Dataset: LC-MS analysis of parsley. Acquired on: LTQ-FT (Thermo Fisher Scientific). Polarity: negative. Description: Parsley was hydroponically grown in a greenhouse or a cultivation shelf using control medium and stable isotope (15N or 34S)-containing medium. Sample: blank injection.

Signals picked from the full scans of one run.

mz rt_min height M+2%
849.9943 77.40 8.1e2 -
778.3097 77.51 1.0e3 59
581.5892 77.56 1.8e3 -
650.0089 77.56 1.6e3 -
526.2012 77.56 1.6e3 -
613.8983 77.56 1.3e3 -
480.4476 77.56 1.3e3 -
736.6737 77.56 1.3e3 -
1104.9958 77.56 1.0e3 -
552.5101 77.56 9.4e2 -
430.9738 77.62 2.2e3 -
1105.0154 77.67 1.0e3 -
442.0170 77.67 8.6e2 -
690.6434 77.73 1.1e3 -
552.5187 77.73 9.6e2 -
341.2334 77.79 8.2e2 -
480.4400 77.84 1.2e3 -
581.5979 77.95 2.0e3 -
526.2085 77.95 1.8e3 -
650.0192 77.95 1.7e3 -
317.2157 77.95 1.5e3 -
341.2338 77.95 1.5e3 -
613.9077 77.95 1.3e3 -
1381.2259 77.95 1.3e3 -
850.0087 77.95 9.0e2 -
552.5261 78.12 9.6e2 -
736.6937 78.12 9.3e2 -
581.6069 78.17 2.1e3 -
526.2206 78.17 2.0e3 -
650.0295 78.17 1.9e3 -
480.4634 78.17 1.5e3 -
613.9181 78.17 1.5e3 -
690.6623 78.17 1.3e3 -
552.5329 78.17 1.1e3 -
442.0243 78.17 9.1e2 -
613.9271 78.22 1.1e3 -
480.4688 78.22 9.9e2 -
650.0447 78.28 1.5e3 -
252.0751 78.28 1.0e3 -
239.1293 78.33 1.4e3 -
195.1393 78.33 1.4e3 -
581.6307 78.39 1.3e3 -
526.2380 78.39 1.2e3 -
480.4784 78.39 8.2e2 -
285.2075 78.44 2.4e3 -
650.0641 78.44 1.3e3 -
736.7338 78.44 9.2e2 -
409.2851 78.50 8.1e2 -
581.6121 78.55 2.1e3 -
650.0351 78.55 1.9e3 -
613.9232 78.55 1.5e3 -
480.4715 78.61 1.4e3 -
1004.5889 78.61 8.4e2 -
526.2118 78.66 2.0e3 -
480.4554 78.66 1.4e3 -
271.1918 78.66 1.1e3 -
552.5222 78.66 1.0e3 -
442.0204 78.66 9.2e2 -
331.9834 78.66 8.9e2 -
581.6212 78.77 2.2e3 -
613.9326 78.77 1.5e3 -
736.7159 78.77 1.4e3 -
690.6721 78.77 1.2e3 -
293.1762 78.77 1.1e3 -
850.0540 78.77 1.0e3 -
409.2918 78.77 8.0e2 -
526.2297 78.82 1.9e3 -
581.6346 78.88 2.0e3 -
526.2415 78.93 1.9e3 -
313.2388 78.98 1.1e3 -
252.0751 78.98 8.2e2 -
295.1554 79.04 2.6e3 -
317.2157 79.04 1.3e3 -
526.2194 79.09 1.6e3 -
251.1657 79.09 1.5e3 -
480.4632 79.09 1.3e3 -
690.6581 79.09 1.1e3 -
736.7007 79.09 1.1e3 -
552.5308 79.09 1.1e3 -
854.4882 79.09 1.1e3 -
394.9764 79.09 1.1e3 -
850.0355 79.09 9.5e2 -
1381.2744 79.15 1.3e3 -
380.9770 79.31 1.7e3 -
1104.9975 79.31 1.1e3 -
552.5096 79.42 1.0e3 -
736.6617 79.42 9.3e2 -
581.5821 79.47 1.7e3 -
650.0013 79.47 1.6e3 -
526.1906 79.47 1.4e3 -
480.4387 79.47 1.2e3 -
359.2627 79.47 9.3e2 -
526.2171 79.58 1.7e3 -
785.4508 79.63 1.3e3 -
342.9801 79.63 1.3e3 -
269.1316 79.74 2.8e3 -
649.9966 79.85 2.0e3 -
690.6215 79.85 1.3e3 -
613.9070 79.95 1.6e3 -
736.6847 79.95 1.5e3 -
442.0166 79.95 9.4e2 -
409.2749 79.95 8.6e2 -
581.6227 80.01 1.9e3 -
285.0327 80.01 1.5e3 -
526.2215 80.06 9.6e2 -
650.0352 80.06 9.5e2 -
581.6006 80.11 2.2e3 -
650.0214 80.11 1.8e3 -
480.4560 80.11 1.4e3 -
552.5226 80.11 1.2e3 -
1348.9364 80.17 8.1e2 -
255.1970 80.32 9.7e2 -
581.5895 80.38 2.6e3 -
526.2082 80.38 2.4e3 -
480.4478 80.38 1.7e3 -
736.6722 80.38 1.6e3 -
629.3548 80.38 1.6e3 -
850.0022 80.38 1.2e3 -
330.9802 80.43 1.8e3 -
474.2109 80.43 1.2e3 -
526.1904 80.48 1.9e3 -
581.5787 80.53 2.1e3 -
613.8863 80.53 1.4e3 -
380.2810 80.59 2.8e3 -
649.9942 80.64 1.9e3 -
736.6578 80.64 1.3e3 -
357.2470 80.74 1.2e3 -
311.2231 80.79 1.5e3 -
649.9637 80.84 2.2e3 -
786.4445 80.84 2.1e3 -
526.1661 80.84 2.0e3 -
690.5906 80.84 1.2e3 -
570.1989 80.84 1.1e3 -
442.0082 80.91 1.1e3 -
1004.5344 80.91 8.1e2 -
736.6477 80.96 1.6e3 -
480.4218 80.96 1.4e3 -
552.4821 80.96 1.2e3 -
441.9882 80.96 8.3e2 -
409.2665 81.01 9.3e2 -
373.1872 81.01 9.0e2 -
581.5592 81.06 2.2e3 -
649.9761 81.06 2.0e3 -
526.1743 81.06 2.0e3 -
613.8664 81.06 1.5e3 -
736.6367 81.06 1.4e3 -
502.2576 81.06 8.2e2 -
598.3137 81.06 8.1e2 -
690.6119 81.11 1.3e3 -
849.9741 81.11 1.2e3 -
409.2550 81.11 8.3e2 -
613.8767 81.17 1.6e3 -
832.5049 81.17 9.5e2 -
485.2704 81.17 8.8e2 -
581.5773 81.32 2.4e3 -
597.3102 81.32 1.6e3 -
1004.5250 81.38 8.2e2 -
558.2996 81.43 1.7e3 -
480.4303 81.43 1.5e3 -
380.2810 81.48 1.8e3 -
1004.5078 81.48 8.0e2 -
1104.9727 81.54 1.1e3 -
849.9899 81.54 1.1e3 -
520.2165 81.59 1.3e3 -
299.2232 81.64 1.2e3 -
359.2627 81.64 9.9e2 -
526.1908 81.69 2.2e3 -
442.0016 81.69 1.2e3 -
485.2738 81.74 1.5e3 -
552.5159 81.74 1.1e3 -
581.5963 81.84 2.1e3 -
526.2068 81.84 2.0e3 -
650.0181 81.84 1.8e3 -
613.9084 81.84 1.5e3 -
526.2199 81.84 1.0e3 -
850.0210 81.84 9.8e2 -
442.0188 81.84 8.8e2 -
1004.5389 81.95 9.4e2 -
313.2388 82.00 8.3e2 -
581.5857 82.05 2.7e3 -
650.0053 82.05 2.4e3 -
744.9532 82.05 2.0e3 -
1104.9898 82.05 1.3e3 -
850.0016 82.05 1.2e3 -
426.9683 82.10 1.6e3 -
613.8856 82.10 1.5e3 -
315.2545 82.10 1.2e3 -
1365.9781 82.10 8.8e2 -
831.5023 82.15 1.4e3 -
785.4509 82.15 1.4e3 -
849.9802 82.15 1.1e3 -
526.1980 82.20 2.6e3 -
480.4403 82.20 1.8e3 -
736.6717 82.20 1.7e3 -
613.8931 82.20 1.7e3 -
552.5071 82.20 1.3e3 -
920.8320 82.20 1.0e3 -
581.5773 82.25 2.3e3 -
526.1907 82.25 2.1e3 -
649.9961 82.25 2.1e3 -
690.6215 82.25 1.6e3 -
736.6604 82.25 1.6e3 -
552.4997 82.25 1.2e3 -
313.2389 82.30 8.4e2 -
581.5597 82.36 2.4e3 -
526.1755 82.36 2.1e3 -
736.6478 82.36 1.4e3 -
480.4227 82.36 1.4e3 -
552.4832 82.36 1.2e3 -
441.9898 82.36 9.9e2 -
649.9877 82.46 1.7e3 -
480.4319 82.52 1.3e3 -
581.5776 82.57 2.5e3 -
849.9954 82.57 1.0e3 -
340.2037 82.62 9.7e2 -
650.0096 82.67 1.7e3 -
480.4464 82.73 1.1e3 -
613.8962 82.78 1.4e3 -
650.0205 82.78 1.0e3 -
736.6855 82.78 9.3e2 -
1104.9768 82.83 1.2e3 -
789.2698 82.83 8.2e2 -
480.4377 82.88 1.4e3 -
736.6665 82.88 1.3e3 -
442.0047 82.88 9.4e2 -
480.4169 82.94 1.4e3 -
312.1724 82.99 9.4e2 -
285.2076 83.04 1.5e3 -
690.5963 83.04 1.3e3 -
581.5665 83.15 2.1e3 -
480.4230 83.15 1.2e3 -
492.1271 83.15 1.2e3 -
490.1302 83.15 1.0e3 -
339.2365 83.15 8.9e2 -
526.1722 83.20 2.3e3 -
581.5567 83.20 2.2e3 -
736.6332 83.20 1.5e3 -
1348.9374 83.20 8.2e2 -
613.8947 83.36 1.5e3 -
552.5026 83.36 1.2e3 -
357.2470 83.52 1.3e3 -
581.5925 83.58 1.7e3 -
650.0078 83.58 1.6e3 -
480.4459 83.58 1.0e3 -
526.1810 83.63 1.6e3 -
649.9849 83.68 1.7e3 -
510.9814 83.74 8.7e2 -
441.9859 83.74 8.0e2 -
526.1883 83.79 1.7e3 -
480.4329 83.79 1.3e3 -
552.4960 83.79 9.7e2 -
581.5858 83.90 1.9e3 -
736.6618 83.90 1.4e3 -
443.3495 83.90 1.1e3 -
315.2544 83.95 1.8e3 -
649.9654 83.95 1.6e3 -
526.1595 83.95 1.3e3 -
1104.9793 84.06 1.3e3 -
849.9962 84.06 9.1e2 -
442.0034 84.06 8.6e2 -
920.8236 84.06 8.0e2 -
408.2689 84.16 8.6e2 -
581.5787 84.27 2.3e3 -
526.1926 84.27 2.2e3 -
649.9979 84.27 2.1e3 -
613.8877 84.27 1.6e3 -
480.4371 84.27 1.5e3 -
552.5004 84.27 1.2e3 -
581.5694 84.33 2.0e3 -
613.8738 84.33 1.3e3 -
849.9821 84.33 1.0e3 -
409.2618 84.33 8.5e2 -
1381.1746 84.43 1.6e3 -
845.3244 84.54 1.1e3 -
359.2627 84.60 8.7e2 -
850.0107 84.65 1.1e3 -
736.6807 84.70 1.3e3 -
526.2124 84.76 1.5e3 -
480.4556 84.76 1.1e3 -
461.2547 84.76 9.3e2 -
650.0467 84.76 8.6e2 -
650.0086 84.81 1.9e3 -
1078.7679 84.81 1.7e3 -
1381.2364 84.81 1.6e3 -
854.4887 84.81 1.6e3 -
480.4462 84.81 1.4e3 -
490.1301 84.81 9.4e2 -
528.9718 84.81 9.1e2 -
475.2188 84.81 8.8e2 -
758.5000 84.81 8.2e2 -
794.4766 84.86 2.0e3 -
526.2254 84.86 1.4e3 -
480.4668 84.86 1.1e3 -
552.5238 84.86 1.1e3 -
581.5906 84.91 2.3e3 -
526.2033 84.91 2.1e3 -
613.9001 84.91 1.5e3 -
552.5114 84.91 1.4e3 -
442.0103 84.91 9.9e2 -
650.0345 84.97 2.5e3 -
526.2181 84.97 2.5e3 -
480.4606 84.97 1.8e3 -
690.6545 84.97 1.5e3 -
1105.0327 84.97 1.3e3 -
442.0245 84.97 1.2e3 -
850.0320 84.97 1.2e3 -
409.2825 84.97 1.1e3 -
1004.5783 84.97 9.9e2 -
789.3185 84.97 9.8e2 -
798.4282 84.97 8.9e2 -
542.2040 84.97 8.0e2 -
375.2939 85.07 1.2e3 -
526.1944 85.12 1.7e3 -
736.6673 85.12 1.4e3 -
581.5939 85.18 2.6e3 -
650.0155 85.18 2.3e3 -
736.6799 85.18 1.7e3 -
442.0128 85.18 8.5e2 -
526.2057 85.23 2.5e3 -
480.4506 85.23 1.9e3 -
552.5160 85.23 1.5e3 -
442.0183 85.23 1.2e3 -
409.2757 85.23 9.6e2 -
502.2875 85.23 9.2e2 -
920.8439 85.23 9.2e2 -
243.1606 85.28 1.0e3 -
359.2628 85.28 8.8e2 -
581.6008 85.45 2.3e3 -
526.2108 85.45 2.0e3 -
650.0223 85.45 2.0e3 -
613.9109 85.45 1.6e3 -
736.6900 85.45 1.5e3 -
480.4430 85.50 1.0e3 -
850.0132 85.55 9.6e2 -
1004.5533 85.55 8.6e2 -
650.0011 85.61 1.8e3 -
480.4366 85.61 1.3e3 -
736.6654 85.61 1.3e3 -
690.6253 85.61 1.0e3 -
442.0024 85.61 8.1e2 -
649.9910 85.71 1.6e3 -
1104.9732 85.71 1.1e3 -
526.2164 85.82 2.0e3 -
650.0292 85.82 1.8e3 -
613.9178 85.82 1.5e3 -
552.5268 85.82 1.0e3 -
1381.2596 85.87 1.6e3 -
613.9101 85.87 1.3e3 -
480.4573 85.87 1.3e3 -
1105.0214 85.87 1.2e3 -
552.5183 85.87 9.8e2 -
690.6524 85.92 1.2e3 -
850.0251 85.92 9.6e2 -
581.5993 85.98 1.9e3 -
526.2101 85.98 1.7e3 -
330.9803 85.98 1.2e3 -
381.2653 86.14 8.1e2 -
526.2016 86.19 2.0e3 -
581.5899 86.24 2.3e3 -
480.4462 86.24 1.6e3 -
409.2688 86.24 8.8e2 -
325.2388 86.30 1.3e3 -
442.0023 86.30 1.1e3 -
581.5788 86.35 2.6e3 -
649.9966 86.35 2.4e3 -
526.1904 86.35 2.2e3 -
613.8865 86.35 1.7e3 -
690.6199 86.35 1.7e3 -
480.4391 86.35 1.7e3 -
736.6609 86.35 1.6e3 -
552.5010 86.35 1.2e3 -
581.5699 86.35 1.0e3 -
442.0110 86.40 1.1e3 -
613.9005 86.46 1.5e3 -
833.5185 86.51 2.0e3 -
526.1803 86.51 1.6e3 -
613.8738 86.51 1.0e3 -
480.4619 86.67 1.0e3 -
1348.9363 86.67 9.0e2 -
341.2521 86.67 8.8e2 -
1381.2536 86.72 1.8e3 -
1227.7916 86.72 9.9e2 -
409.2792 86.72 9.2e2 -
789.3077 86.72 8.4e2 -
650.0248 86.77 2.5e3 -
581.6002 86.77 2.4e3 -
526.2101 86.77 1.8e3 -
480.4525 86.77 1.5e3 -
392.9771 86.77 1.3e3 -
552.5207 86.77 1.3e3 -
613.9092 86.83 1.4e3 -
442.0173 86.88 9.1e2 -
408.2690 86.88 9.0e2 -
380.9770 87.04 1.6e3 -
1105.0165 87.04 1.3e3 -
1004.5646 87.04 9.7e2 -
581.6040 87.09 2.9e3 -
526.2157 87.09 2.7e3 -
480.4577 87.09 1.9e3 -
613.9144 87.09 1.9e3 -
